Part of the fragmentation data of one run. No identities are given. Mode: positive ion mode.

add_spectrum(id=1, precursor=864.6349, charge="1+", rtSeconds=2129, ms2=[(93.045,3),(151.062,3),(163.082,3),(169.106,3),(184.072,100),(250.201,3),(284.293,12),(302.304,5),(319.929,3),(522.522,53),(569.715,3),(716.508,3)])

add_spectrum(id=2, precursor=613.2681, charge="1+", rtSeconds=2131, ms2=[(239.183,41),(327.254,7),(340.002,14),(557.403,28),(594.778,4),(596.177,100),(596.828,4)])

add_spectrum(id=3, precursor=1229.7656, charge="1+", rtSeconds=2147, ms2=[(366.163,30),(522.601,26),(540.573,89),(566.520,5),(603.485,5),(622.349,4),(666.636,4),(682.467,5),(692.594,5),(702.695,14),(732.680,5),(743.681,15),(819.376,6),(834.685,5),(864.065,6),(864.701,64),(905.583,11),(970.545,5),(1008.860,6),(1018.357,4),(1026.788,100),(1067.729,28),(1096.676,4),(1105.864,5),(1114.479,8),(1211.470,28),(1212.201,7),(1213.063,5)])

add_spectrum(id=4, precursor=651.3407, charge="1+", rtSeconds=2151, ms2=[(184.029,6),(193.084,4),(277.263,8),(295.246,76),(321.982,40),(341.305,6),(459.310,4),(539.326,6),(594.449,3),(595.396,90),(632.630,3),(634.223,100)])

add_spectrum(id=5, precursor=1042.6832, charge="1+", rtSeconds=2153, ms2=[(538.547,20),(556.554,100),(718.595,21),(880.587,30),(1024.784,8)])

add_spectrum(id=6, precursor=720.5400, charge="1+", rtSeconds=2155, ms2=[(124.999,4),(184.072,100),(185.076,23),(186.077,10)])

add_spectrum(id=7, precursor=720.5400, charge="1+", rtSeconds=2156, ms2=[(184.043,100),(185.031,28),(186.026,12),(336.208,59),(362.227,5),(364.234,4),(385.258,28),(702.555,14)])

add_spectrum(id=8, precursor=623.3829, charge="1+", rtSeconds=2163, ms2=[(455.196,11),(511.259,100),(567.321,53),(623.383,8)])

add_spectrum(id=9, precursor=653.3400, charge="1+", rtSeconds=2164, ms2=[(277.348,3),(295.247,36),(296.274,14),(297.243,20),(321.987,10),(323.010,6),(324.000,17),(341.391,8),(369.262,3),(596.466,8),(597.383,28),(634.734,13),(636.224,100)])

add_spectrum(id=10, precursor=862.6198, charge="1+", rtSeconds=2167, ms2=[(100.894,5),(120.965,7),(124.877,5),(146.891,6),(159.023,6),(159.120,7),(174.086,5),(182.189,5),(184.072,100),(207.997,20),(236.029,15),(264.267,13),(292.193,5),(466.314,5),(538.513,6),(586.909,5),(590.666,5),(605.404,5),(677.538,9),(751.675,4),(775.523,19)])

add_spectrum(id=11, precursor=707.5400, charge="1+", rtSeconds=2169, ms2=[(184.012,100),(184.995,20),(583.522,5),(651.448,20)])

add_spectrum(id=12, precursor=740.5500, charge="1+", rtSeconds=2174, ms2=[(184.018,65),(557.461,4),(597.531,8),(598.558,12),(599.510,100),(600.210,4),(681.490,19),(722.598,3),(723.383,11)])

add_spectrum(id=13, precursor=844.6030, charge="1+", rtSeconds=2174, ms2=[(184.072,27),(252.267,11),(264.267,100),(282.278,11),(502.496,3),(504.511,5),(520.506,6),(659.594,10)])

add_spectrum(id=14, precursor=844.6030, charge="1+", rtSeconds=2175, ms2=[(264.246,34),(502.519,40),(504.592,7),(520.549,43),(659.634,100),(660.268,5),(682.625,17),(826.695,3)])

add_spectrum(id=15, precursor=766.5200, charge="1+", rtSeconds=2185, ms2=[(184.003,10),(623.525,9),(624.595,13),(625.527,100),(626.155,4),(707.494,14)])

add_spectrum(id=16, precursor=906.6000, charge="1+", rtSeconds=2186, ms2=[(184.065,8),(283.118,20),(284.084,7),(309.242,7),(546.395,8),(551.911,7),(564.464,8),(605.613,11),(606.842,8),(607.672,22),(626.761,8),(628.534,7),(633.023,8),(645.556,12),(646.625,80),(678.733,7),(721.608,11),(723.635,8),(808.438,9),(819.779,10),(846.675,12),(847.596,57),(850.568,8),(857.674,7),(862.778,11),(863.644,8),(888.690,100),(889.771,79)])

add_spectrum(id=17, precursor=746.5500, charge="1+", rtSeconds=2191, ms2=[(184.021,100),(185.019,23),(186.019,8),(359.225,4),(362.241,48),(385.257,17),(388.244,15),(605.529,5),(728.537,13)])

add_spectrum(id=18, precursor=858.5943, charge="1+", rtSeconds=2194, ms2=[(184.035,100),(185.036,4),(282.959,10),(516.595,3),(534.524,4),(577.641,5),(599.614,4),(659.605,10),(673.634,56),(771.667,6),(799.672,8),(840.724,9),(841.738,5)])

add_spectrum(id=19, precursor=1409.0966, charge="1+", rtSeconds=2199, ms2=[(703.610,60),(704.622,7),(705.690,7),(706.583,75),(717.700,4),(720.592,8),(886.682,3),(887.686,4),(888.850,6),(889.655,100)])

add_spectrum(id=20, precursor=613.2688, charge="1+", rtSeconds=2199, ms2=[(95.085,7),(109.101,4),(340.006,7),(389.186,3),(445.247,30),(501.310,100),(557.370,15)])

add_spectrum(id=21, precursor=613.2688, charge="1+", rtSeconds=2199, ms2=[(239.185,23),(327.256,4),(339.977,8),(501.323,8),(557.375,100),(595.465,9),(596.250,47)])

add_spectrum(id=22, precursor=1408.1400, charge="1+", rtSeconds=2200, ms2=[(686.614,3),(703.612,62),(704.616,100),(705.646,65),(718.625,5),(886.711,30),(887.700,72),(888.675,52)])

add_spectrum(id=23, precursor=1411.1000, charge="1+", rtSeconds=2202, ms2=[(703.628,37),(704.630,71),(705.627,40),(706.574,48),(707.578,72),(708.579,45),(718.695,5),(720.712,4),(721.637,10),(722.722,4),(888.880,4),(889.683,45),(890.660,100),(891.633,76),(1352.112,4)])

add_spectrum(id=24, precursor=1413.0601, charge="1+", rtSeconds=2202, ms2=[(705.733,4),(706.578,100),(707.583,92),(708.539,5),(720.608,13),(721.617,12),(889.662,5),(890.670,8),(891.707,3),(1353.999,6)])

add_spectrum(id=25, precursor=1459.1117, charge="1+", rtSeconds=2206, ms2=[(703.603,56),(756.589,88),(770.644,9),(939.641,100)])

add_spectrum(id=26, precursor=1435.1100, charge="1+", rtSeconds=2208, ms2=[(703.606,67),(704.668,4),(717.614,4),(731.609,5),(732.591,83),(746.604,8),(914.895,10),(915.668,100)])

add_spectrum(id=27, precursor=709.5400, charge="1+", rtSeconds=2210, ms2=[(184.073,100),(185.076,39),(186.077,30),(187.080,4)])

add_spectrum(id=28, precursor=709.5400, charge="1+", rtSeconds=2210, ms2=[(184.017,100),(185.008,44),(186.004,35),(186.993,5)])

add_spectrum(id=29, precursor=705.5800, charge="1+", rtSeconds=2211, ms2=[(184.072,100),(185.076,26),(186.077,11)])

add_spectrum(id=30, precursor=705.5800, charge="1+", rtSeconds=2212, ms2=[(184.000,100),(184.997,30),(185.981,14),(687.579,20)])

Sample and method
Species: Homo sapiens
Mass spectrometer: LTQ Orbitrap Velos
Preparation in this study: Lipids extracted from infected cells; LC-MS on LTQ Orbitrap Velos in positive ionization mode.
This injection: dose: MOI 5; material: cells; strain: 2B4; method: lipidomics, positive ionization, LTQ Orbitrap Velos; time: 48 h post-infection; treatment: icSARS-CoV infection
Data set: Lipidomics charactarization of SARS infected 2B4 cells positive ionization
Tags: proteomics
Repository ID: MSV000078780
